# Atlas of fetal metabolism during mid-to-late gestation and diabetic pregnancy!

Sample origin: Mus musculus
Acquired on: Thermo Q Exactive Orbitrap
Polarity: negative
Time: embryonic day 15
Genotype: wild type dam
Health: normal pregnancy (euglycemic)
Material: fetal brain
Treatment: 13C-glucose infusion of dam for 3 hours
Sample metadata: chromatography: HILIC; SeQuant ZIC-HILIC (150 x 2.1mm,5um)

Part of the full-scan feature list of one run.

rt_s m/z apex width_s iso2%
661 525.0176 1.9e4 17 -
664 304.0603 1.7e5 17 -
664 286.0673 5.2e4 17 -
664 189.1236 4.0e4 24 -
664 402.0549 3.8e4 14 -
664 260.4743 2.0e4 27 -
664 370.0194 1.9e4 24 -
664 193.0979 1.5e4 35 -
664 145.0606 1.4e4 89 -
668 230.5290 2.2e5 17 -
668 464.0720 1.3e5 17 18
668 248.0227 8.8e4 28 27
668 94.9916 7.6e4 48 -
668 231.5324 7.0e4 21 -
668 484.0476 5.7e4 21 -
668 232.0342 3.7e4 17 -
668 486.0537 2.1e4 17 -
671 422.0866 1.5e5 14 -
671 432.9694 3.0e4 17 -
671 204.0323 3.0e4 31 -
671 251.0407 2.4e4 24 -
671 183.0002 1.9e4 44 -
671 214.9387 1.8e4 83 -
675 131.0812 1.5e5 28 -
675 124.0060 7.2e4 59 -
675 247.9629 4.3e4 18 -
675 116.9815 4.1e4 28 -
675 182.9299 3.8e4 58 -
675 386.0327 3.1e4 21 -
675 305.0473 2.7e4 24 -
675 161.0077 2.4e4 21 -
675 174.9167 1.8e4 86 -
678 158.9427 7.9e4 93 -
678 196.9277 3.6e4 93 -
678 313.0034 1.6e4 83 -
682 240.8701 2.3e5 28 -
682 238.8694 1.5e5 28 -
682 237.8704 1.3e5 28 -
682 234.8714 1.3e5 24 -
682 239.8707 9.0e4 28 -
682 242.8721 9.0e4 28 -
682 236.8696 8.2e4 28 -
682 235.9528 7.3e4 76 -
682 182.9872 7.1e4 21 -
682 162.8921 5.3e4 28 -
682 318.8474 3.7e4 28 -
682 159.8927 3.5e4 28 -
682 160.8913 3.3e4 32 -
682 316.8466 3.2e4 28 -
682 156.8936 2.9e4 24 -
682 315.8477 2.8e4 28 -
682 286.0126 2.6e4 89 -
682 312.8486 2.4e4 28 -
682 94.9689 2.3e4 69 -
682 161.8928 2.1e4 31 -
682 158.8919 2.1e4 21 -
682 314.8471 1.9e4 28 -
682 317.8474 1.9e4 24 -
682 320.8497 1.5e4 24 -
685 182.9366 9.5e4 44 -
685 302.0511 4.0e4 21 -
685 184.9331 3.1e4 41 -
685 164.8942 1.9e4 28 -
685 260.8917 1.7e4 89 -
689 183.0303 8.2e4 49 -
689 78.9576 7.8e4 55 -
689 168.9897 7.0e4 21 -
689 360.9700 6.9e4 21 -
689 411.0888 3.2e4 76 -
689 404.1299 2.0e4 14 -
689 382.9519 1.7e4 24 -
689 330.9008 1.5e4 38 -
692 182.9903 8.7e4 59 -
692 218.0297 6.3e4 17 -
692 585.0458 6.3e4 21 -
692 582.0356 6.2e4 21 -
692 497.0642 5.6e4 17 -
692 252.9237 4.9e4 55 -
692 601.0083 4.2e4 21 -
692 184.9879 2.9e4 72 -
692 289.0094 2.9e4 17 -
692 220.0363 2.5e4 14 -
692 219.0329 2.5e4 14 -
692 139.0057 2.3e4 83 -
692 584.0422 1.9e4 14 -
692 622.9907 1.9e4 17 -
696 184.9520 2.4e4 45 -
696 565.9323 2.0e4 31 -
696 234.9129 1.5e4 59 -
699 521.9820 2.1e5 28 7
699 543.9499 1.3e5 28 16
699 271.4724 5.9e4 28 -
699 187.1193 2.1e4 24 -
699 196.8940 1.9e4 55 -
699 208.9338 1.7e4 73 -
703 159.1126 8.9e4 24 -
703 182.9344 8.7e4 24 -
703 184.9309 2.7e4 24 -
703 279.0722 2.5e4 24 -
703 333.0784 1.9e4 21 -
703 199.1052 1.8e4 17 -
703 313.9304 1.8e4 69 -
703 243.0955 1.4e4 17 -
706 116.9124 1.6e4 21 -
706 194.8947 1.6e4 34 -
709 116.9406 2.2e4 48 -
709 194.9337 1.9e4 48 -
713 140.9642 7.4e4 86 -
713 222.9143 5.1e4 76 -
713 272.0182 1.7e4 76 -
713 258.8912 1.7e4 86 -
717 156.9418 9.5e4 86 -
717 118.9255 6.7e4 45 -
717 350.8597 6.2e4 45 -
717 194.9390 2.7e4 76 -
717 310.9015 2.1e4 66 -
717 194.8957 2.0e4 34 -
717 270.8879 2.0e4 48 -
717 316.8895 2.0e4 78 -
717 294.9034 2.0e4 73 -
717 262.9068 1.5e4 34 -
717 116.9309 1.5e4 34 -
717 312.9016 1.4e4 70 -
720 323.1452 1.6e5 24 -
720 188.9383 1.2e5 76 -
720 114.9327 1.1e5 45 -
720 140.9768 7.4e4 83 -
720 206.0458 6.9e4 93 -
720 143.9143 5.9e4 58 -
720 204.9122 5.4e4 76 -
720 206.9489 4.4e4 83 -
720 246.9292 3.2e4 69 -
720 192.9184 2.9e4 96 -
720 194.8322 2.2e4 45 -
720 368.8700 2.1e4 34 -
720 236.9207 2.0e4 79 -
720 194.9122 1.9e4 45 -
720 156.9198 1.9e4 38 -
720 240.8890 1.5e4 79 -
720 291.8931 1.5e4 34 -
720 273.8905 1.5e4 38 -
723 196.9023 1.1e5 45 -
723 184.9668 9.3e4 123 -
723 273.8827 8.7e4 48 -
723 228.9311 6.9e4 66 -
723 290.8933 6.8e4 45 -
723 224.9148 6.0e4 83 -
723 180.9570 5.4e4 66 -
723 176.9410 3.3e4 86 -
723 220.9354 3.0e4 83 -
723 290.0286 2.6e4 73 -
723 345.1272 2.5e4 28 -
723 244.9051 2.5e4 62 -
723 312.0106 2.3e4 73 -
723 184.9521 2.3e4 45 -
723 138.9091 2.2e4 38 -
723 99.9243 2.2e4 51 -
723 320.8948 2.1e4 69 -
723 176.8943 1.9e4 41 -
723 116.9229 1.9e4 38 -
723 116.9316 1.7e4 41 -
723 292.8908 1.6e4 55 -
723 268.0707 1.5e4 79 -
723 280.9034 1.4e4 59 -
727 192.9104 1.4e5 45 -
727 250.9471 6.0e4 72 -
727 166.9562 5.3e4 99 -
727 198.9533 5.2e4 391 -
727 298.9129 4.7e4 73 -
727 182.9307 4.0e4 86 -
727 276.9313 3.8e4 93 -
727 274.8802 3.5e4 48 -
727 254.9185 3.5e4 69 -
727 134.9717 3.5e4 79 -
727 116.9610 3.1e4 38 -
727 194.9775 2.6e4 38 -
727 116.9140 2.3e4 28 -
727 194.8762 2.2e4 28 -
727 264.9078 2.2e4 66 -
727 194.9140 2.2e4 38 -
727 216.8529 1.7e4 41 -
727 162.9593 1.7e4 59 -
727 158.9747 1.5e4 73 -
727 332.8959 1.4e4 52 -
727 171.9591 1.4e4 79 -
730 122.9662 1.8e5 93 -
730 232.9239 1.0e5 76 -
730 174.9536 6.6e4 79 -
730 250.0360 6.6e4 96 -
730 328.9243 6.1e4 72 -
730 138.9402 3.5e4 93 -
730 314.8856 2.9e4 69 -
730 194.9511 1.7e4 66 -
734 173.9564 1.1e5 69 -
734 258.9204 4.3e4 96 -
734 112.0026 1.5e4 24 -
734 233.9235 1.4e4 69 -
737 170.9957 1.4e5 83 -
737 154.9460 1.3e5 72 -
737 313.1850 1.2e5 13 -
